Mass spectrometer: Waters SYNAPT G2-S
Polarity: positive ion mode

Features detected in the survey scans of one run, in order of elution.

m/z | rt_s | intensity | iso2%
265.035 | 406 | 6.0e3 | -
243.044 | 406 | 6.0e3 | -
256.097 | 406 | 5.9e3 | -
117.057 | 406 | 5.0e3 | -
104.107 | 406 | 5.0e3 | -
130.065 | 406 | 4.8e3 | -
160.076 | 406 | 4.3e3 | -
115.054 | 406 | 4.1e3 | -
255.065 | 406 | 3.4e3 | -
227.079 | 406 | 3.1e3 | -
125.071 | 406 | 1.7e3 | -
361.061 | 406 | 1.3e3 | -
281.008 | 410 | 7.1e3 | -
333.066 | 410 | 3.5e3 | -
112.112 | 410 | 3.1e3 | -
140.107 | 410 | 2.5e3 | -
348.325 | 410 | 1.1e3 | -
321.136 | 410 | 8.9e2 | -
520.337 | 415 | 4.2e3 | -
192.065 | 415 | 1.8e3 | -
136.076 | 415 | 1.7e3 | -
641.272 | 415 | 1.6e3 | -
233.113 | 415 | 1.1e3 | -
483.219 | 415 | 7.4e2 | -
502.292 | 415 | 5.7e2 | -
377.095 | 419 | 8.6e3 | -
638.192 | 419 | 5.9e3 | 63
302.146 | 419 | 5.8e3 | -
285.166 | 419 | 5.1e3 | -
214.092 | 419 | 4.8e3 | -
208.013 | 419 | 4.7e3 | -
432.236 | 419 | 4.7e3 | -
332.206 | 419 | 4.5e3 | -
112.896 | 419 | 4.2e3 | -
322.118 | 419 | 4.1e3 | -
176.066 | 419 | 4.0e3 | -
170.049 | 419 | 3.0e3 | -
416.258 | 419 | 2.4e3 | -
663.453 | 419 | 2.3e3 | -
114.893 | 419 | 1.9e3 | -
215.094 | 419 | 1.5e3 | -
623.260 | 419 | 1.4e3 | -
405.126 | 419 | 1.3e3 | -
130.050 | 419 | 7.2e2 | -
360.077 | 422 | 6.8e3 | -
144.065 | 422 | 5.3e3 | -
186.076 | 422 | 4.7e3 | -
558.292 | 422 | 4.2e3 | -
381.250 | 422 | 4.1e3 | -
126.055 | 422 | 4.0e3 | -
562.323 | 422 | 3.3e3 | -
524.368 | 422 | 3.1e3 | -
200.176 | 422 | 3.1e3 | -
606.292 | 422 | 2.9e3 | -
251.045 | 422 | 2.6e3 | -
582.290 | 422 | 2.5e3 | -
113.108 | 422 | 2.4e3 | -
591.317 | 422 | 2.4e3 | -
568.337 | 422 | 2.4e3 | -
255.091 | 422 | 2.3e3 | -
262.053 | 422 | 2.2e3 | -
266.161 | 422 | 2.0e3 | -
518.318 | 422 | 2.0e3 | -
409.281 | 422 | 1.9e3 | -
239.113 | 422 | 1.8e3 | -
213.123 | 422 | 1.7e3 | -
190.144 | 422 | 1.6e3 | -
544.341 | 422 | 1.6e3 | -
607.288 | 422 | 1.5e3 | -
298.186 | 422 | 1.5e3 | -
497.228 | 422 | 1.5e3 | -
546.353 | 422 | 1.4e3 | -
129.102 | 422 | 1.3e3 | -
290.206 | 422 | 1.3e3 | -
194.117 | 422 | 1.3e3 | -
140.002 | 422 | 1.2e3 | -
171.149 | 422 | 1.2e3 | -
796.522 | 422 | 1.0e3 | -
503.104 | 422 | 1.0e3 | -
375.099 | 422 | 9.8e2 | -
542.321 | 422 | 9.4e2 | -
171.114 | 422 | 9.2e2 | -
439.191 | 422 | 9.2e2 | -
541.258 | 422 | 8.8e2 | -
170.129 | 422 | 8.5e2 | -
149.023 | 422 | 7.8e2 | -
102.092 | 422 | 7.7e2 | -
211.144 | 422 | 7.0e2 | -
318.069 | 427 | 6.5e3 | -
212.978 | 427 | 4.5e3 | -
468.280 | 427 | 4.4e3 | -
522.353 | 427 | 3.4e3 | -
506.236 | 427 | 3.0e3 | -
560.306 | 427 | 2.9e3 | -
247.183 | 427 | 2.6e3 | -
168.066 | 427 | 2.3e3 | -
217.106 | 427 | 2.2e3 | -
178.144 | 427 | 2.1e3 | -
260.161 | 427 | 2.0e3 | -
147.076 | 427 | 1.4e3 | -
